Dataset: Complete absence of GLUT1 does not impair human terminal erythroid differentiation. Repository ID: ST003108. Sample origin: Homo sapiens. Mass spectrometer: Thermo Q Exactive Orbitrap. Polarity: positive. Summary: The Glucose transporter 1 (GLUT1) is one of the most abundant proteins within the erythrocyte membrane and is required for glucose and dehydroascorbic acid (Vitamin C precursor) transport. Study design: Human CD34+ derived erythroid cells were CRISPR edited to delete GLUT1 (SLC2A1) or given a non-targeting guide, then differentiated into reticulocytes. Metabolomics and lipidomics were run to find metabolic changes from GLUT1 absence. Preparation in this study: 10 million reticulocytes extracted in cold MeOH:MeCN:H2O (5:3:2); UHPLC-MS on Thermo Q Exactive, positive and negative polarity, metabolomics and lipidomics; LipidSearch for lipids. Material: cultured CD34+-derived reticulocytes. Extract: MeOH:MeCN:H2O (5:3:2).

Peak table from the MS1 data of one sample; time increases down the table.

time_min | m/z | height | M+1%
1.96 | 299.110 | 9.9e4 | -
1.96 | 387.273 | 9.1e4 | -
1.96 | 510.355 | 8.7e4 | 30
1.96 | 329.316 | 7.4e4 | -
1.96 | 325.321 | 6.8e4 | -
1.96 | 329.270 | 6.7e4 | 34
1.96 | 195.138 | 6.4e4 | -
1.96 | 774.564 | 6.0e4 | -
1.96 | 163.990 | 6.0e4 | -
1.96 | 277.216 | 5.1e4 | -
1.96 | 336.277 | 3.5e4 | -
1.96 | 802.594 | 3.1e4 | -
1.96 | 155.143 | 2.9e4 | -
1.96 | 346.310 | 2.5e4 | -
1.96 | 235.130 | 2.2e4 | -
1.96 | 342.373 | 2.0e4 | -
1.97 | 270.315 | 2.0e5 | -
1.97 | 451.229 | 1.9e5 | -
1.97 | 429.248 | 1.9e5 | -
1.97 | 281.051 | 1.7e5 | -
1.97 | 313.321 | 1.6e5 | 20
1.97 | 405.284 | 1.3e5 | -
1.97 | 299.061 | 1.1e5 | -
1.97 | 219.101 | 8.6e4 | -
1.97 | 181.158 | 3.0e4 | -
1.97 | 367.295 | 2.8e4 | -
1.97 | 163.148 | 1.8e4 | -
1.97 | 339.336 | 1.6e4 | -
1.98 | 282.279 | 2.5e5 | 21
1.99 | 372.310 | 2.5e5 | 20
1.99 | 284.294 | 1.2e5 | -
1.99 | 267.279 | 1.1e5 | 18
1.99 | 269.128 | 7.6e4 | -
1.99 | 261.109 | 4.6e4 | -
1.99 | 342.277 | 4.3e4 | -
1.99 | 240.268 | 4.2e4 | -
1.99 | 233.114 | 4.2e4 | -
1.99 | 237.147 | 2.7e4 | -
1.99 | 407.755 | 2.1e4 | -
1.99 | 311.221 | 2.0e4 | -
1.99 | 122.964 | 1.9e4 | -
1.99 | 175.148 | 2.5e5 | 12
1.99 | 675.542 | 2.2e5 | 39
1.99 | 366.263 | 2.0e5 | 23
1.99 | 91.055 | 1.5e5 | -
1.99 | 400.222 | 1.2e5 | 17
1.99 | 689.558 | 1.2e5 | 38
1.99 | 718.537 | 1.1e5 | 45
1.99 | 398.326 | 1.0e5 | -
1.99 | 836.599 | 9.5e4 | 50
1.99 | 273.253 | 9.5e4 | -
1.99 | 746.604 | 8.7e4 | -
1.99 | 731.605 | 7.5e4 | -
1.99 | 194.081 | 7.2e4 | -
1.99 | 614.180 | 6.5e4 | 33
1.99 | 684.163 | 5.9e4 | 46
1.99 | 702.212 | 5.8e4 | 57
1.99 | 807.571 | 5.8e4 | -
1.99 | 373.273 | 5.6e4 | -
1.99 | 426.321 | 5.6e4 | -
1.99 | 388.245 | 5.1e4 | -
1.99 | 254.211 | 4.7e4 | -
1.99 | 212.237 | 4.7e4 | -
1.99 | 151.148 | 4.6e4 | -
1.99 | 268.263 | 4.5e4 | -
1.99 | 785.651 | 4.4e4 | -
1.99 | 229.180 | 4.3e4 | -
1.99 | 354.318 | 4.1e4 | -
1.99 | 397.323 | 3.9e4 | -
1.99 | 800.579 | 3.6e4 | 37
1.99 | 748.618 | 3.5e4 | 55
1.99 | 272.222 | 3.5e4 | -
1.99 | 163.075 | 3.3e4 | -
1.99 | 594.412 | 3.1e4 | -
1.99 | 669.179 | 2.8e4 | -
1.99 | 775.569 | 2.7e4 | -
1.99 | 422.203 | 2.7e4 | -
1.99 | 763.595 | 2.6e4 | -
1.99 | 269.211 | 2.5e4 | -
1.99 | 724.523 | 2.1e4 | -
1.99 | 97.102 | 2.0e4 | -
1.99 | 731.540 | 1.7e4 | -
2.00 | 69.071 | 2.5e5 | -
2.00 | 191.128 | 1.2e5 | -
2.00 | 266.151 | 9.7e4 | -
2.00 | 262.252 | 7.6e4 | 20
2.00 | 272.294 | 6.5e4 | -
2.00 | 143.143 | 6.1e4 | -
2.00 | 82.066 | 4.7e4 | -
2.00 | 297.169 | 4.6e4 | -
2.00 | 73.029 | 4.2e4 | -
2.00 | 775.637 | 3.0e4 | -
2.00 | 360.229 | 3.0e4 | -
2.00 | 225.185 | 2.2e4 | -
2.00 | 129.091 | 1.6e4 | -
2.01 | 327.336 | 2.5e5 | 19
2.01 | 255.159 | 1.8e5 | -
2.01 | 386.326 | 8.7e4 | -
2.01 | 249.185 | 7.7e4 | -
2.01 | 381.311 | 7.2e4 | -
2.01 | 279.279 | 4.4e4 | -
2.01 | 193.122 | 2.6e4 | -
2.01 | 803.598 | 2.0e4 | -
2.01 | 787.660 | 1.5e4 | -
2.01 | 314.305 | 1.5e4 | -
2.01 | 207.032 | 2.5e5 | -
2.01 | 264.090 | 1.5e5 | -
2.01 | 270.279 | 1.2e5 | -
2.01 | 225.043 | 1.1e5 | -
2.01 | 115.112 | 1.0e5 | -
2.01 | 263.056 | 7.7e4 | -
2.01 | 175.112 | 6.3e4 | -
2.01 | 366.240 | 5.7e4 | -
2.01 | 387.179 | 5.6e4 | -
2.01 | 137.060 | 5.1e4 | -
2.01 | 332.206 | 4.5e4 | -
2.01 | 732.609 | 3.8e4 | -
2.01 | 195.101 | 3.6e4 | -
2.01 | 792.550 | 3.0e4 | -
2.01 | 678.469 | 2.8e4 | 42
2.01 | 269.174 | 2.7e4 | -
2.01 | 716.520 | 2.4e4 | -
2.01 | 90.092 | 1.1e4 | -
2.02 | 163.112 | 2.0e5 | 14
2.02 | 328.211 | 1.8e5 | -
2.02 | 279.093 | 1.4e5 | -
2.02 | 109.065 | 9.4e4 | -
2.02 | 337.162 | 8.8e4 | -
2.02 | 403.293 | 7.6e4 | -
2.02 | 355.302 | 7.4e4 | -
2.02 | 327.180 | 6.1e4 | -
2.02 | 253.179 | 5.5e4 | -
2.02 | 271.190 | 4.9e4 | -
2.02 | 177.164 | 4.2e4 | -
2.02 | 199.180 | 3.3e4 | -
2.02 | 315.180 | 3.1e4 | -
2.02 | 275.164 | 2.6e4 | -
2.02 | 705.210 | 1.3e4 | -
2.03 | 286.310 | 2.4e5 | 19
2.03 | 203.106 | 2.1e5 | -
2.03 | 313.237 | 2.0e5 | -
2.03 | 346.331 | 1.4e5 | 20
2.03 | 339.154 | 1.4e5 | 22
2.03 | 812.670 | 7.2e4 | 72
2.03 | 412.341 | 4.8e4 | -
2.03 | 789.618 | 4.6e4 | -
2.03 | 221.117 | 4.4e4 | -
2.03 | 349.161 | 3.9e4 | -
2.03 | 125.000 | 3.6e4 | -
2.03 | 165.054 | 3.4e4 | -
2.03 | 351.214 | 2.2e4 | -
2.03 | 185.153 | 2.1e4 | -
2.03 | 123.044 | 1.7e4 | -
2.03 | 773.623 | 1.6e4 | -
2.03 | 107.049 | 2.0e5 | -
2.03 | 442.316 | 1.4e5 | -
2.03 | 395.242 | 8.7e4 | -
2.03 | 423.234 | 7.6e4 | -
2.03 | 219.175 | 6.7e4 | -
2.03 | 573.031 | 6.0e4 | -
2.03 | 571.034 | 5.7e4 | -
2.03 | 774.634 | 5.5e4 | -
2.03 | 246.605 | 5.3e4 | -
2.03 | 149.060 | 4.9e4 | -
2.03 | 477.198 | 4.1e4 | -
2.03 | 418.279 | 4.0e4 | -
2.03 | 226.092 | 3.3e4 | -
2.03 | 726.541 | 3.2e4 | -
2.03 | 356.352 | 2.8e4 | -
2.03 | 205.122 | 2.8e4 | -
2.03 | 798.632 | 2.3e4 | -
2.03 | 757.620 | 1.6e4 | -
2.03 | 322.258 | 1.6e4 | -
2.04 | 259.169 | 2.3e5 | 19
2.04 | 402.357 | 8.4e4 | -
2.04 | 309.169 | 5.6e4 | -
2.04 | 411.237 | 5.4e4 | -
2.04 | 417.224 | 4.4e4 | -
2.04 | 181.122 | 2.8e4 | -
2.05 | 255.122 | 2.5e5 | -
2.05 | 786.599 | 2.3e5 | 48
2.05 | 198.185 | 2.3e5 | -
2.05 | 184.073 | 2.2e5 | 5
2.05 | 356.242 | 1.9e5 | 21
2.05 | 524.370 | 1.8e5 | 35
2.05 | 237.112 | 1.6e5 | -
2.05 | 701.558 | 1.6e5 | 47
2.05 | 293.174 | 1.5e5 | 18
2.05 | 811.667 | 1.4e5 | -
2.05 | 209.117 | 1.3e5 | -
2.05 | 380.256 | 1.2e5 | 19
2.05 | 349.141 | 1.1e5 | -
2.05 | 788.614 | 1.1e5 | -
2.05 | 314.341 | 1.0e5 | -
2.05 | 750.542 | 9.6e4 | 54
2.05 | 734.568 | 9.5e4 | 60
2.05 | 355.148 | 6.8e4 | -
2.05 | 776.556 | 6.3e4 | 52
2.05 | 812.614 | 5.7e4 | 47
2.05 | 299.183 | 5.4e4 | -
2.05 | 265.179 | 5.4e4 | -
2.05 | 242.211 | 4.9e4 | -
2.05 | 247.130 | 4.8e4 | -
2.05 | 730.536 | 3.9e4 | -
2.05 | 747.607 | 3.8e4 | -
2.05 | 744.588 | 3.7e4 | 50
2.05 | 772.619 | 3.3e4 | -
2.05 | 381.329 | 3.1e4 | -
2.05 | 774.599 | 2.8e4 | 48
2.05 | 268.299 | 2.4e4 | -
2.05 | 283.190 | 2.1e4 | -
2.05 | 530.323 | 1.9e4 | -
2.05 | 809.648 | 1.8e4 | -
2.05 | 294.227 | 1.4e4 | -
2.05 | 503.295 | 1.4e4 | -
2.05 | 704.576 | 1.4e4 | -
2.05 | 837.681 | 1.3e4 | -
2.05 | 841.574 | 1.3e4 | -
2.05 | 393.308 | 9.0e4 | 22
2.05 | 269.128 | 6.8e4 | -
2.05 | 372.347 | 4.3e4 | -
2.05 | 268.263 | 3.8e4 | -
2.05 | 417.308 | 3.6e4 | -
2.05 | 794.566 | 2.9e4 | -
2.05 | 160.112 | 2.7e4 | -
2.05 | 482.359 | 2.3e4 | -
2.05 | 510.391 | 2.3e4 | -
2.05 | 714.505 | 2.0e4 | -
2.05 | 330.227 | 1.6e4 | -
2.05 | 194.154 | 1.5e4 | -
2.06 | 414.357 | 1.1e5 | -
2.06 | 73.066 | 5.0e4 | -
2.06 | 315.156 | 3.8e4 | -
2.07 | 295.190 | 2.1e5 | 16
2.07 | 140.082 | 2.0e5 | -
2.07 | 99.056 | 1.2e5 | -
2.07 | 179.093 | 8.9e4 | -
2.07 | 235.133 | 8.6e4 | -
2.07 | 413.072 | 7.9e4 | -
2.07 | 85.077 | 7.5e4 | -
2.07 | 373.080 | 5.3e4 | -
2.07 | 122.071 | 5.0e4 | -
2.07 | 98.072 | 5.0e4 | -
2.07 | 163.098 | 4.1e4 | -
2.07 | 111.092 | 3.6e4 | -
2.07 | 391.090 | 3.6e4 | -
2.07 | 110.072 | 2.6e4 | -
2.07 | 136.087 | 2.5e4 | -
2.07 | 71.061 | 2.2e4 | -
2.07 | 138.066 | 2.1e4 | -
2.07 | 124.051 | 1.7e4 | -
2.07 | 123.055 | 1.4e4 | -
2.07 | 109.076 | 1.4e4 | -
2.07 | 227.200 | 1.2e4 | -
2.08 | 327.336 | 1.2e5 | 20
2.08 | 342.336 | 6.4e4 | -
2.08 | 172.169 | 4.1e4 | -
2.08 | 269.174 | 3.8e4 | -
2.08 | 321.167 | 3.5e4 | -
2.08 | 382.295 | 3.4e4 | -
2.08 | 297.242 | 3.3e4 | -
2.08 | 126.103 | 2.6e4 | -
2.08 | 87.092 | 2.3e4 | -
2.08 | 319.310 | 1.4e4 | -
2.08 | 221.151 | 1.3e4 | -
2.08 | 307.310 | 1.2e4 | -
2.08 | 200.995 | 1.0e4 | -
2.08 | 158.964 | 9.9e3 | -
2.09 | 440.409 | 1.2e5 | -
2.09 | 90.977 | 4.3e4 | -
2.09 | 404.277 | 2.4e4 | -
2.09 | 181.158 | 1.1e4 | -
2.10 | 251.164 | 1.9e5 | -
2.10 | 309.326 | 1.9e5 | 21
2.10 | 179.106 | 1.8e5 | -
2.10 | 413.287 | 6.5e4 | -
2.10 | 368.352 | 2.9e4 | 33
2.10 | 498.399 | 1.3e4 | -
2.10 | 431.324 | 2.4e5 | 24
2.10 | 256.227 | 1.4e5 | -
2.10 | 278.209 | 1.2e5 | -
2.10 | 374.362 | 1.2e5 | 26
2.10 | 409.341 | 1.1e5 | 37
2.10 | 314.341 | 6.1e4 | -
2.10 | 329.149 | 5.7e4 | -
2.10 | 279.193 | 4.0e4 | -
2.10 | 312.216 | 2.6e4 | -
2.10 | 137.132 | 2.0e4 | -
2.10 | 239.200 | 2.0e4 | -
2.10 | 183.174 | 2.0e4 | -
2.10 | 568.347 | 1.7e4 | -
2.10 | 153.127 | 1.7e4 | -
2.10 | 454.373 | 1.7e4 | -
2.10 | 381.117 | 1.6e4 | -
2.10 | 349.294 | 1.3e4 | -
2.10 | 392.287 | 8.3e3 | -
2.10 | 542.425 | 8.2e3 | -
2.11 | 808.581 | 2.6e5 | 46
2.11 | 601.347 | 1.7e5 | 34
2.11 | 149.060 | 1.3e5 | -
2.11 | 806.567 | 1.2e5 | -
2.11 | 756.551 | 1.2e5 | 45
2.11 | 810.596 | 1.2e5 | 39
2.11 | 796.618 | 1.1e5 | 43
2.11 | 768.586 | 9.0e4 | -
2.11 | 828.549 | 8.9e4 | 51
2.11 | 723.540 | 8.8e4 | -
2.11 | 818.600 | 7.6e4 | 42
2.11 | 205.122 | 7.4e4 | -
2.11 | 212.201 | 7.1e4 | -
2.11 | 604.405 | 6.8e4 | -
2.11 | 794.603 | 6.1e4 | 51
2.11 | 798.537 | 5.8e4 | 43
2.11 | 140.068 | 5.6e4 | -
2.11 | 765.524 | 5.4e4 | -
2.11 | 858.582 | 5.1e4 | 49
2.11 | 770.602 | 5.0e4 | 52
2.11 | 834.596 | 4.9e4 | 50
2.11 | 790.533 | 4.8e4 | -
2.11 | 300.289 | 4.3e4 | -
2.11 | 374.141 | 4.3e4 | -
2.11 | 833.649 | 4.2e4 | 47
2.11 | 335.219 | 4.1e4 | -
2.11 | 796.545 | 4.1e4 | -
2.11 | 840.570 | 4.1e4 | 44
2.11 | 778.534 | 4.1e4 | -
2.11 | 413.266 | 3.9e4 | -
2.11 | 766.571 | 3.8e4 | -
2.11 | 341.250 | 3.6e4 | -
2.11 | 816.585 | 3.6e4 | 60
2.11 | 697.524 | 3.4e4 | -
2.11 | 381.243 | 3.4e4 | -
2.11 | 383.258 | 3.2e4 | -
2.11 | 796.580 | 3.1e4 | -
2.11 | 786.503 | 3.1e4 | -
2.11 | 780.551 | 2.9e4 | 45
2.11 | 752.519 | 2.9e4 | -
2.11 | 546.352 | 2.9e4 | -
2.11 | 822.561 | 2.8e4 | -
2.11 | 711.540 | 2.8e4 | -
2.11 | 820.522 | 2.7e4 | -
2.11 | 793.555 | 2.7e4 | -
2.11 | 415.167 | 2.6e4 | -
2.11 | 748.526 | 2.5e4 | -
2.11 | 279.231 | 2.4e4 | -
2.11 | 327.271 | 2.4e4 | -
2.11 | 772.520 | 2.4e4 | -
2.11 | 339.133 | 2.3e4 | -
2.11 | 822.634 | 2.3e4 | 62
2.11 | 824.578 | 2.3e4 | -
2.11 | 321.240 | 2.2e4 | -
2.11 | 267.195 | 2.2e4 | -
2.11 | 835.664 | 2.1e4 | -
2.11 | 351.214 | 2.1e4 | -
2.11 | 832.584 | 2.1e4 | 54
2.11 | 795.570 | 2.0e4 | -
2.11 | 219.174 | 1.9e4 | -
2.11 | 838.558 | 1.9e4 | -
2.11 | 367.263 | 1.8e4 | -
2.11 | 840.524 | 1.6e4 | -
2.11 | 403.241 | 1.5e4 | -
2.11 | 371.277 | 1.5e4 | -
2.11 | 333.203 | 1.5e4 | -
2.11 | 415.303 | 1.4e4 | -
2.11 | 459.329 | 1.3e4 | -
2.11 | 311.221 | 1.3e4 | -
2.11 | 289.177 | 1.2e4 | -
2.11 | 838.634 | 1.2e4 | -
2.11 | 780.588 | 1.1e4 | -
2.11 | 425.355 | 1.1e4 | -
2.11 | 327.251 | 1.0e4 | -
2.11 | 269.211 | 9.8e3 | -
2.11 | 352.320 | 9.3e3 | -
2.12 | 565.334 | 1.9e5 | -
2.12 | 521.308 | 1.9e5 | -
2.12 | 560.379 | 1.8e5 | 35
2.12 | 317.172 | 1.2e5 | -
2.12 | 339.250 | 7.3e4 | -
2.12 | 477.282 | 6.8e4 | -
2.12 | 269.128 | 5.1e4 | -
2.12 | 239.128 | 5.0e4 | -
2.12 | 241.141 | 2.7e4 | -
2.12 | 278.247 | 2.3e4 | -
2.13 | 323.159 | 2.6e5 | 21
2.13 | 299.061 | 2.0e5 | -
2.13 | 277.179 | 1.1e5 | -
2.13 | 282.050 | 1.1e5 | -
2.13 | 315.093 | 9.4e4 | -
2.13 | 283.047 | 8.4e4 | -
2.13 | 248.059 | 8.2e4 | -
2.13 | 207.032 | 7.4e4 | -
2.13 | 332.119 | 7.2e4 | -
2.13 | 307.188 | 7.0e4 | -
2.13 | 221.117 | 6.8e4 | -
2.13 | 430.390 | 6.7e4 | -
2.13 | 337.104 | 6.4e4 | -
2.13 | 293.174 | 6.1e4 | -
2.13 | 323.077 | 5.3e4 | -
2.13 | 302.232 | 5.0e4 | -
2.13 | 285.205 | 4.2e4 | -
